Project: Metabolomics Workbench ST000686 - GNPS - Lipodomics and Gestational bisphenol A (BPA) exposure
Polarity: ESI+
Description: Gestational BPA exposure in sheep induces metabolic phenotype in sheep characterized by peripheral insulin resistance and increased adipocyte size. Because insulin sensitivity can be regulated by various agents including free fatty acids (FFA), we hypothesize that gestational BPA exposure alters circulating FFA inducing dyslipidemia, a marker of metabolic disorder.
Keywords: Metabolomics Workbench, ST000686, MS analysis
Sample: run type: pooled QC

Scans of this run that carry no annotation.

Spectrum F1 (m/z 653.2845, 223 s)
[329.0961,3] | [353.0013,2] |
[485.0896,2] | [524.2037,2] |
[541.1595,14] | [580.2716,2] |
[597.2206,32] | [636.3314,11] |
[651.1613,2] | [653.2844,100]

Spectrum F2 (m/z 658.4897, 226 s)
[133.0652,3] | [177.0902,31] |
[459.2613,6] | [598.4250,4] |
[658.4916,100]

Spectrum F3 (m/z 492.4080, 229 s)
[102.1267,95] | [149.0225,58] |
[251.0434,12] | [307.1080,31] |
[363.1742,89] | [419.2348,21] |
[419.2484,16] | [433.2660,13] |
[475.2967,100] | [492.4023,57]

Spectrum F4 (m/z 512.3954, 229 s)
[88.1138,9] | [133.0642,9] |
[177.0904,50] | [327.1755,18] |
[333.3114,3] | [421.3627,7] |
[434.8188,12] | [477.3783,26] |
[495.3691,6] | [512.3946,100]

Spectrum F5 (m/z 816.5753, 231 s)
[184.0725,15] | [185.0754,1] |
[676.4511,1] | [716.4850,1] |
[757.4373,1] | [780.5451,1] |
[798.5654,16] | [816.5765,100]

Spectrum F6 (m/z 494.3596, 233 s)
[103.1301,1] | [155.0093,2] |
[322.3480,25] | [340.3571,14] |
[420.3263,2] | [476.2299,3] |
[476.3542,12] | [477.3074,3] |
[477.3864,1] | [494.3618,100]

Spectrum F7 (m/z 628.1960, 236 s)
[223.0632,28] | [266.9982,19] |
[281.0515,16] | [297.0824,8] |
[341.0176,16] | [355.0698,90] |
[371.1018,100] | [429.0897,17] |
[445.1206,27] | [628.1954,48]

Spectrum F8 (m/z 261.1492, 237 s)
[98.9755,100] | [99.9780,12] |
[140.0016,7] | [141.0027,26] |
[158.9956,37] | [159.0328,21] |
[159.0452,12] | [159.9980,16] |
[160.0369,12] | [201.0619,11]

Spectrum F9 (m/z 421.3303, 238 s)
[184.0715,3] | [256.9693,3] |
[257.0003,8] | [275.0112,3] |
[318.9951,3] | [338.9665,7] |
[361.1508,3] | [403.3541,5] |
[404.1508,4] | [421.3294,100]

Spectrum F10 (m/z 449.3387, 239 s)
[59.0623,100] | [431.3560,6] |
[449.3393,45]

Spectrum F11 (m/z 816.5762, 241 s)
[184.0722,15] | [185.0757,1] |
[676.4568,2] | [716.4871,2] |
[757.4428,1] | [780.5372,1] |
[798.5654,12] | [799.6240,1] |
[816.5746,100]

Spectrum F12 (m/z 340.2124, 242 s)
[69.0706,5] | [83.0867,2] |
[123.1157,4] | [128.0518,30] |
[160.0247,3] | [162.0393,7] |
[323.2975,7] | [340.2120,100]

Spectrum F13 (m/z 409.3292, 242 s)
[149.0221,39] | [150.0254,24] |
[167.0327,7] | [195.1217,2] |
[196.1272,2] | [349.2716,3] |
[377.3445,5] | [391.3567,6] |
[392.2932,7] | [409.3294,100]

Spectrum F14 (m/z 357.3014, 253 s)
[111.0441,19] | [115.0736,14] |
[129.0539,14] | [143.0693,28] |
[256.9646,51] | [274.9754,17] |
[296.9593,17] | [325.2711,25] |
[340.3369,9] | [341.0936,100]

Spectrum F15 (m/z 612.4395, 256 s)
[104.1087,3] | [253.1223,3] |
[475.0220,3] | [534.8005,3] |
[553.3635,39] | [559.4755,2] |
[571.3969,12] | [595.3145,13] |
[595.4786,2] | [612.4355,100]

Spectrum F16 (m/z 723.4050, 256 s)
[59.0630,6] | [219.1731,1] |
[397.2878,2] | [435.2523,1] |
[535.3538,1] | [663.1540,1] |
[664.4640,1] | [679.2317,5] |
[706.3723,1] | [723.3990,100]

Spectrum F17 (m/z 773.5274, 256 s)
[184.0727,12] | [185.0750,2] |
[413.2730,1] | [755.5447,24] |
[773.5256,100]

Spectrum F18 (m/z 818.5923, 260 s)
[184.0730,19] | [635.4651,17] |
[759.4590,22] | [800.5831,25] |
[818.5911,100]

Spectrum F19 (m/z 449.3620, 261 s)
[59.0619,25] | [375.3212,1] |
[389.3413,2] | [431.3911,2] |
[432.3165,1] | [449.3606,100]

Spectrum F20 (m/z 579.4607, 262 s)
[301.1407,13] | [519.4874,2] |
[525.4623,1] | [529.4523,2] |
[543.4794,5] | [544.4847,5] |
[547.4241,1] | [561.4902,10] |
[562.4932,14] | [579.4606,100]

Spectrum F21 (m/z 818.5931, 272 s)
[184.0723,19] | [635.4670,19] |
[678.4727,2] | [718.5034,3] |
[759.4596,35] | [800.5818,9] |
[818.5905,100]

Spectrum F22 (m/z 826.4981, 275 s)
[184.0719,7] | [185.0765,1] |
[390.1646,2] | [608.3306,4] |
[808.5804,25] | [826.5012,100]

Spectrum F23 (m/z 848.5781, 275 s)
[184.0721,10] | [664.5020,2] |
[665.5082,9] | [788.4995,2] |
[789.5013,12] | [830.5725,38] |
[848.5768,100]

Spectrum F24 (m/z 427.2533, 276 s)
[164.9842,13] | [178.9990,24] |
[180.9794,5] | [194.9955,5] |
[197.0076,2] | [247.0622,13] |
[261.0764,2] | [263.0588,3] |
[329.1436,3] | [427.2509,100]

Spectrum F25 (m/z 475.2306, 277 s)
[147.0179,12] | [148.1186,5] |
[165.0298,6] | [362.0984,6] |
[363.0987,6] | [363.1969,5] |
[417.1610,7] | [418.1632,32] |
[419.1644,100] | [475.2282,67]

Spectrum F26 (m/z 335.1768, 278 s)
[57.0738,6] | [115.0582,4] |
[119.0833,4] | [149.0223,19] |
[193.0436,5] | [243.1742,7] |
[256.1818,6] | [271.2047,39] |
[279.1174,26] | [335.1778,100]

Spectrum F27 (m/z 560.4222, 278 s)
[88.1133,32] | [319.2643,2] |
[397.2870,3] | [447.3879,1] |
[473.3170,4] | [501.3220,2] |
[504.2961,2] | [542.4641,2] |
[560.4229,100]

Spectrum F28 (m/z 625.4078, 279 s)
[119.0849,6] | [223.0527,5] |
[279.1154,5] | [335.1781,5] |
[453.1218,9] | [509.1859,29] |
[513.1990,5] | [565.2469,100] |
[569.2601,4] | [625.4114,25]

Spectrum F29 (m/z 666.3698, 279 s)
[509.1870,11] | [565.2483,8] |
[621.3123,98] | [666.3710,100]

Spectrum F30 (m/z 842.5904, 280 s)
[184.0730,17] | [806.5702,4] |
[824.5836,26] | [842.5926,100]

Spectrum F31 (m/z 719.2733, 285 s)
[184.0724,8] | [223.0513,1] |
[279.1152,1] | [433.1533,2] |
[453.1213,1] | [509.1859,2] |
[621.3109,2] | [659.2576,2] |
[677.2690,1] | [719.2792,100]

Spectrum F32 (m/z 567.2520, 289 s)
[104.1060,6] | [223.0508,7] |
[224.0540,7] | [280.1185,6] |
[281.1193,7] | [454.1242,6] |
[455.1293,12] | [510.1859,12] |
[511.1935,52] | [567.2556,100]

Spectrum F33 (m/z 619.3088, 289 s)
[265.0959,27] | [321.1617,29] |
[337.1555,100] | [339.2530,43] |
[451.1064,39] | [507.1746,88] |
[509.1793,33] | [525.8994,22] |
[563.2443,43] | [565.2585,35]

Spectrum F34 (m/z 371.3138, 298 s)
[101.0600,36] | [129.0542,100] |
[184.0779,17] | [241.1818,44] |
[259.1879,21] | [267.0025,57] |
[268.2724,21] | [311.3278,22] |
[355.0698,18] | [355.2166,24]

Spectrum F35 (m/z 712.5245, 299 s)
[88.1130,14] | [184.0732,1] |
[527.4603,1] | [535.3269,1] |
[625.4077,2] | [643.2977,2] |
[652.4595,4] | [653.4616,3] |
[695.5449,1] | [712.5197,100]

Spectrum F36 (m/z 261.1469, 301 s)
[98.9765,100] | [99.9792,50] |
[128.9546,10] | [140.0024,34] |
[141.0049,22] | [159.0328,19] |
[160.0349,17] | [177.0445,16] |
[201.0658,30]

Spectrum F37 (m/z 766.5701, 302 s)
[125.0046,1] | [184.0716,23] |
[308.2948,3] | [413.2690,4] |
[607.5008,2] | [625.5159,9] |
[748.5276,4] | [764.1290,1] |
[766.5757,100]

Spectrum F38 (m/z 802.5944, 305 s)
[184.0730,34] | [784.5845,100] |
[802.5947,81]

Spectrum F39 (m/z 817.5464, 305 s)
[163.1114,7] | [219.1740,16] |
[470.2308,8] | [526.2901,9] |
[576.2740,8] | [632.3365,13] |
[688.3981,37] | [744.4619,14] |
[800.5218,9] | [817.5510,100]

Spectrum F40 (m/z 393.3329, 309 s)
[149.0226,25] | [150.0263,25] |
[151.0276,15] | [167.0332,3] |
[169.0388,5] | [184.0719,3] |
[280.1618,3] | [281.1612,5] |
[363.2474,3] | [393.3338,100]

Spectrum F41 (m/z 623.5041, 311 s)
[336.1859,3] | [337.2759,2] |
[494.1991,2] | [510.1888,5] |
[511.1902,6] | [550.2575,2] |
[566.2591,3] | [567.2519,4] |
[606.3207,12] | [623.5022,100]

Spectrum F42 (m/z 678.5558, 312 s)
[184.0725,31] | [185.0756,15] |
[186.0771,14] | [187.0802,2] |
[678.5544,100]

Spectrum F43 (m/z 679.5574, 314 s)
[59.0613,14] | [184.0726,29] |
[185.0747,18] | [186.0796,13] |
[187.0792,3] | [188.0824,2] |
[619.3019,3] | [661.5507,5] |
[662.4658,2] | [679.5554,100]

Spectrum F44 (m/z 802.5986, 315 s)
[184.0734,27] | [784.5895,100] |
[802.5991,51]

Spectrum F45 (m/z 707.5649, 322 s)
[494.4912,2] | [500.4833,2] |
[518.4986,1] | [524.5027,16] |
[648.4940,29] | [707.5699,100]

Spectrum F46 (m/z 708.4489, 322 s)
[88.1126,13] | [495.4925,3] |
[501.4899,4] | [519.4966,5] |
[524.5043,7] | [525.5059,34] |
[621.3508,11] | [648.4946,7] |
[649.4977,61] | [708.4526,100]

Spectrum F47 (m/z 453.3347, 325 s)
[187.0362,31] | [435.3798,2] |
[453.3347,100]

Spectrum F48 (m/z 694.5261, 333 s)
[74.0976,2] | [184.0738,19] |
[481.4961,2] | [482.2704,2] |
[488.4876,1] | [511.5009,11] |
[579.5342,23] | [635.4940,16] |
[676.5449,2] | [694.5254,100]

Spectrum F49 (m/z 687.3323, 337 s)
[184.0715,96] | [264.2779,9] |
[546.5162,100] | [669.5366,15] |
[670.4626,59]

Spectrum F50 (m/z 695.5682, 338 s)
[482.4951,2] | [488.4872,1] |
[512.4999,15] | [580.5422,2] |
[636.4958,27] | [695.5700,100]

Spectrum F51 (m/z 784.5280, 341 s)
[184.0729,38] | [219.1738,100] |
[725.4754,7] | [766.5750,24]

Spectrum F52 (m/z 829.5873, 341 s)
[184.0731,10] | [185.0753,2] |
[219.1738,2] | [811.6026,35] |
[829.5880,100]

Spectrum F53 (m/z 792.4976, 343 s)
[184.0723,79] | [490.2898,12] |
[609.4347,5] | [609.5236,4] |
[651.5315,9] | [733.4227,34] |
[774.5406,7] | [792.4941,100]

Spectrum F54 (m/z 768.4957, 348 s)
[184.0724,79] | [579.5266,5] |
[585.5001,4] | [585.5204,5] |
[627.5278,7] | [709.4225,28] |
[709.4999,7] | [750.5472,8] |
[768.4954,100]

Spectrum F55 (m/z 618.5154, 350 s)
[88.1135,19] | [262.2211,5] |
[335.0643,3] | [341.3038,10] |
[531.4085,5] | [559.4039,3] |
[583.3308,13] | [600.5078,10] |
[601.3279,6] | [618.5161,100]

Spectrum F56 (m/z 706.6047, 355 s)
[184.0733,100] | [185.0763,47] |
[186.0775,39] | [187.0803,6] |
[688.5773,4]

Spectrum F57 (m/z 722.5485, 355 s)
[184.0728,3] | [280.2631,3] |
[462.7996,3] | [502.5001,8] |
[503.5037,2] | [520.5115,9] |
[682.4509,3] | [693.0143,7] |
[693.5142,5] | [722.5511,100]

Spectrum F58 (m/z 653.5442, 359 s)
[119.0860,3] | [331.1306,7] |
[336.2617,2] | [339.2894,1] |
[340.2946,1] | [387.1930,9] |
[600.5076,7] | [618.5192,11] |
[637.3068,1] | [653.5512,100]

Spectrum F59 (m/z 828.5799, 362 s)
[146.9815,5] | [184.0730,4] |
[623.5036,8] | [645.4863,100] |
[769.4795,94] | [810.5991,6]

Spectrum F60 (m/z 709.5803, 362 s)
[184.0728,5] | [185.0746,2] |
[186.0772,2] | [496.5091,2] |
[526.5174,13] | [650.5103,25] |
[709.5845,100]

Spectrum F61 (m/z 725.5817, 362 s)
[542.4929,61] | [666.4863,100]

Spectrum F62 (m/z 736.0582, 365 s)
[184.0719,9] | [502.4992,5] |
[520.5072,7] | [521.5153,8] |
[528.5121,6] | [552.5281,5] |
[553.5392,14] | [676.5292,9] |
[677.5304,29] | [736.0629,100]

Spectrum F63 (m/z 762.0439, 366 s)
[184.0721,14] | [502.3276,9] |
[573.4885,8] | [579.4959,8] |
[599.5044,7] | [621.4874,21] |
[682.4396,5] | [703.4744,18] |
[719.4636,7] | [762.0481,100]

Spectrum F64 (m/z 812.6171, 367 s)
[184.0725,21] | [599.5053,5] |
[621.4830,9] | [627.5362,11] |
[629.5129,5] | [745.4790,6] |
[753.4948,3] | [794.6089,46] |
[804.5534,3] | [812.6169,100]

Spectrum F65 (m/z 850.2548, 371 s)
[184.0724,7] | [281.0503,11] |
[341.0175,10] | [355.0697,47] |
[371.1007,36] | [429.0891,19] |
[445.1201,22] | [503.1093,7] |
[815.2140,19] | [850.2513,100]

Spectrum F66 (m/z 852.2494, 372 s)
[355.0698,20] | [356.0699,10] |
[357.0674,17] | [371.0999,14] |
[372.1021,8] | [373.0985,12] |
[445.1182,8] | [447.1189,9] |
[817.2131,15] | [852.2512,100]

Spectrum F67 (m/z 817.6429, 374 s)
[86.0976,5] | [184.0728,21] |
[198.0888,2] | [478.3306,2] |
[550.3306,3] | [645.4837,2] |
[746.5707,8] | [806.5707,17] |
[807.5739,3] | [817.6439,100]

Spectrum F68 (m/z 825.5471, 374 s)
[184.0733,3] | [478.3291,14] |
[550.3322,10] | [551.3342,3] |
[623.5031,3] | [697.4213,3] |
[697.9206,4] | [712.2681,3] |
[785.4415,2] | [825.5460,100]

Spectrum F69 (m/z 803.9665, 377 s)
[146.9804,6] | [184.0714,6] |
[599.5032,8] | [621.4857,96] |
[745.4786,100] | [801.9601,4]

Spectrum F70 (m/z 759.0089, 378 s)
[124.9997,7] | [184.0726,100] |
[185.0746,22] | [757.1296,4]

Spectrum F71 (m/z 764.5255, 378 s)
[184.0723,7] | [579.5348,22] |
[623.5037,100] | [764.5280,76]

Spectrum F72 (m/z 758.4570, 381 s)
[86.0971,5] | [124.9995,9] |
[184.0722,100] | [184.9549,12] |
[185.1609,7] | [496.3402,7] |
[756.1318,16]

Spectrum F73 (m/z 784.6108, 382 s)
[124.9994,4] | [184.0728,100] |
[185.0759,42] | [186.0774,18] |
[782.0488,6]

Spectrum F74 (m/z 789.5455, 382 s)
[184.0725,13] | [185.0752,5] |
[478.3296,11] | [502.3303,7] |
[526.3281,8] | [661.4216,5] |
[661.9290,2] | [784.5675,3] |
[787.0042,2] | [789.5444,100]

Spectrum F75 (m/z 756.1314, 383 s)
[184.0728,100] | [185.0760,5]

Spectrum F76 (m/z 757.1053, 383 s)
[184.0727,100] | [185.0754,7]

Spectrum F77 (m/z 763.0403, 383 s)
[184.0723,100] | [185.0762,52] |
[186.0772,70] | [187.0812,16] |
[188.0825,6]

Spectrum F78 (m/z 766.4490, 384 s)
[184.0730,100] | [581.5411,8] |
[625.5174,65] | [758.5684,9]

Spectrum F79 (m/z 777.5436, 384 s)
[184.0725,2] | [478.3289,11] |
[479.3321,2] | [502.3277,16] |
[503.3317,3] | [575.5007,5] |
[649.4236,6] | [649.9260,3] |
[664.2724,2] | [777.5433,100]

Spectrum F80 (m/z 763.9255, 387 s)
[184.0736,15] | [186.0775,6] |
[575.5020,4] | [579.5352,100] |
[623.5046,49]

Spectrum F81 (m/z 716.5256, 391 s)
[184.0725,13] | [575.5044,100] |
[716.5352,77]

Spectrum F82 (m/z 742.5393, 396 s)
[184.0732,11] | [601.5215,100] |
[742.5478,71]

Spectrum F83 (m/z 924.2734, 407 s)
[184.0734,12] | [281.0500,7] |
[341.0164,10] | [355.0694,34] |
[371.1019,31] | [429.0901,22] |
[445.1191,14] | [503.1128,6] |
[889.2335,10] | [924.2685,100]

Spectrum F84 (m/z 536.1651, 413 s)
[147.0650,12] | [221.0834,5] |
[281.0511,93] | [299.0614,16] |
[326.9667,14] | [341.0186,12] |
[415.0378,26] | [503.1086,33] |
[519.1393,27] | [536.1667,100]

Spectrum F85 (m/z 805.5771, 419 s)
[184.0720,8] | [502.3279,11] |
[503.3297,2] | [506.3621,7] |
[603.5388,6] | [622.5560,4] |
[663.4433,5] | [663.9518,2] |
[746.5436,3] | [805.5762,100]

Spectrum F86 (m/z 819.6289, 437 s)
[184.0724,99] | [185.0756,14] |
[614.5562,6] | [630.5552,10] |
[636.5678,43] | [759.5107,13] |
[760.5449,100] | [781.6161,5]

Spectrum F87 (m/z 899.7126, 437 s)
[184.0716,20] | [675.5369,6] |
[799.5405,8] | [812.6165,100] |
[828.6359,4] | [899.7128,70]

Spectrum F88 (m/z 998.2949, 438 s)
[281.0512,6] | [341.0185,6] |
[355.0697,20] | [371.1001,21] |
[429.0877,12] | [445.1191,10] |
[503.1088,8] | [963.2523,8] |
[981.5732,7] | [998.2897,100]

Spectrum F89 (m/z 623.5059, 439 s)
[271.2044,5] | [335.1765,6] |
[337.2736,6] | [493.1923,8] |
[494.1944,11] | [549.2557,5] |
[550.2576,29] | [567.2642,7] |
[606.3190,100] | [623.5031,63]

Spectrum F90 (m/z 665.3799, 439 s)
[215.1428,13] | [279.1137,7] |
[335.1773,7] | [493.1920,12] |
[511.2044,10] | [549.2528,27] |
[567.2649,82] | [605.3171,100] |
[623.3274,47] | [665.3744,65]

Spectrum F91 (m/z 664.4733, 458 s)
[383.1415,5] | [384.1449,4] |
[439.2040,11] | [440.2083,19] |
[495.2676,33] | [496.2716,71] |
[551.3306,20] | [552.3344,76] |
[607.3932,11] | [608.3974,100]

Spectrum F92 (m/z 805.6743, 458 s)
[184.0730,19] | [496.2706,1] |
[622.4906,3] | [622.6140,3] |
[746.4813,2] | [746.6063,6] |
[805.6811,100]

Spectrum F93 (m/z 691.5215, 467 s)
[269.2445,2] | [283.2611,2] |
[284.2648,1] | [301.1423,5] |
[312.2996,3] | [413.2679,22] |
[429.2115,1] | [631.4687,2] |
[691.5283,100]

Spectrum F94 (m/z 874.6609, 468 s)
[86.0966,1] | [184.0726,14] |
[198.0876,1] | [803.6357,1] |
[844.6440,1] | [874.6707,100]

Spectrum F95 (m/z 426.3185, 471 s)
[118.9217,2] | [136.9303,2] |
[162.9467,19] | [222.0201,4] |
[240.0309,3] | [264.2697,15] |
[265.2747,2] | [417.3154,15] |
[417.8155,8] | [426.3195,100]

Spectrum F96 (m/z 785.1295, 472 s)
[184.0726,100] | [185.0763,6] |
[264.2670,9] | [265.2717,8] |
[587.5934,5] | [604.6006,6] |
[605.6040,16] | [767.6594,47]

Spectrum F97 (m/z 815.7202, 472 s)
[184.0735,100] | [185.0762,34] |
[186.0775,12] | [797.6805,6]

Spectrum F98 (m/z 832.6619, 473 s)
[184.0733,2] | [517.8536,1] |
[612.6094,3] | [630.6183,3] |
[631.6205,1] | [649.5154,2] |
[773.5118,2] | [803.1231,3] |
[803.6279,2] | [832.6627,100]

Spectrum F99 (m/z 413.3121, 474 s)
[162.9467,22] | [180.9526,5] |
[240.0289,11] | [258.0480,6] |
[264.2668,19] | [301.1398,10] |
[319.1948,6] | [404.3068,40] |
[404.8064,9] | [413.3107,100]

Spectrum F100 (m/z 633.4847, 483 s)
[83.0850,1] | [264.2707,3] |
[265.2724,2] | [295.1907,1] |
[321.2073,3] | [363.2932,1] |
[615.5732,1] | [615.6158,2] |
[617.5135,7] | [633.4875,100]

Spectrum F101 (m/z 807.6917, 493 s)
[184.0739,2] | [594.6164,1] |
[624.5011,1] | [624.5695,2] |
[624.6292,7] | [748.5001,1] |
[748.5671,5] | [748.6232,18] |
[807.6956,100]

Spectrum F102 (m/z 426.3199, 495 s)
[86.0953,1] | [162.9463,13] |
[222.0201,4] | [262.2523,4] |
[336.8596,2] | [344.9838,1] |
[417.3128,14] | [426.3188,100]

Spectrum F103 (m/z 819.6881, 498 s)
[184.0724,4] | [612.6109,1] |
[636.6295,6] | [759.5373,1] |
[760.5329,3] | [760.6176,13] |
[790.1217,1] | [801.6931,2] |
[802.6893,1] | [819.6933,100]

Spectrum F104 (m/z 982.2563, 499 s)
[281.0513,5] | [341.0186,6] |
[355.0705,19] | [371.1010,22] |
[429.0870,8] | [445.1202,13] |
[819.5372,5] | [907.6913,21] |
[922.6379,21] | [982.2632,100]

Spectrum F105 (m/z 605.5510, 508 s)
[236.2371,3] | [252.2686,3] |
[253.2711,2] | [264.2683,27] |
[265.2718,24] | [282.2790,4] |
[283.2829,3] | [575.5952,2] |
[587.5945,8] | [605.5541,100]

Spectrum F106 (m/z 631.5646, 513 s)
[251.2546,8] | [262.2523,100] |
[263.2556,72] | [264.2682,52] |
[265.2716,43] | [280.2629,11] |
[281.2665,10] | [282.2795,11] |
[613.6122,46] | [631.5612,17]

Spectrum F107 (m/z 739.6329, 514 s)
[59.0627,10] | [165.0895,1] |
[282.2800,4] | [361.2728,1] |
[369.3521,8] | [370.3586,8] |
[556.4973,3] | [680.4961,13] |
[722.5182,3] | [739.6331,100]

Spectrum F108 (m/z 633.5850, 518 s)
[262.2502,1] | [263.2560,3] |
[264.2615,3] | [266.2841,7] |
[267.2869,7] | [268.2974,2] |
[284.2933,2] | [293.2090,1] |
[615.6246,21] | [633.5822,100]

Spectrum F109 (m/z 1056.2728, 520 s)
[184.0728,2] | [281.0500,4] |
[341.0173,4] | [355.0696,14] |
[371.1001,18] | [429.0877,9] |
[445.1218,11] | [503.1059,2] |
[519.1380,4] | [1056.2794,100]

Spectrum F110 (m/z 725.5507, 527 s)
[335.2192,3] | [357.2038,11] |
[369.3532,2] | [370.3546,2] |
[542.4899,3] | [666.4863,2] |
[703.5687,5] | [707.5419,1] |
[708.6272,1] | [725.5496,100]

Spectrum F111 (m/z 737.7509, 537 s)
[88.1130,36] | [323.1957,4] |
[341.2123,7] | [439.3665,5] |
[632.6331,24] | [650.6485,8] |
[702.5801,6] | [709.5540,20] |
[720.5266,8] | [737.7504,100]

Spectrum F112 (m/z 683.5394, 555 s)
[315.1929,30] | [360.3524,6] |
[367.3362,25] | [368.3398,34] |
[369.3517,79] | [370.3558,100] |
[640.6296,8] | [648.5814,43] |
[683.5378,75]

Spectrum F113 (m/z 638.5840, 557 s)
[268.3005,24] | [269.3027,34] |
[270.3053,14] | [283.2628,9] |
[369.3931,11] | [370.3944,9] |
[509.1841,11] | [620.6611,100] |
[621.3115,42] | [621.6207,11]

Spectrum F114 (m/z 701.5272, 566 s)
[184.0735,1] | [301.2189,1] |
[319.2230,1] | [369.3489,2] |
[439.3771,1] | [445.3861,2] |
[495.4401,2] | [501.4510,2] |
[683.5471,1] | [701.5292,100]

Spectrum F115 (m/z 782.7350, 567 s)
[88.1118,8] | [184.0725,74] |
[236.2348,3] | [264.2675,22] |
[502.4973,17] | [523.4742,6] |
[551.5038,9] | [599.4994,8] |
[723.4957,15] | [782.7390,100]

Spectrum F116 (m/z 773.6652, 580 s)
[184.0720,4] | [261.2213,6] |
[493.4223,2] | [495.4397,11] |
[517.4251,9] | [545.4552,4] |
[573.4880,7] | [601.5191,1] |
[755.6555,11] | [773.6647,100]

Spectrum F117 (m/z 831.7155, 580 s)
[184.0724,7] | [185.0752,3] |
[539.4059,2] | [549.3901,2] |
[551.4683,2] | [575.4964,2] |
[625.5154,2] | [772.5023,2] |
[795.6465,22] | [831.7112,100]

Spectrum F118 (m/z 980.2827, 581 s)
[281.0503,7] | [341.0157,4] |
[355.0702,10] | [429.0891,13] |
[503.1060,12] | [822.6703,5] |
[898.6923,3] | [922.7043,3] |
[963.2416,3] | [980.2783,100]
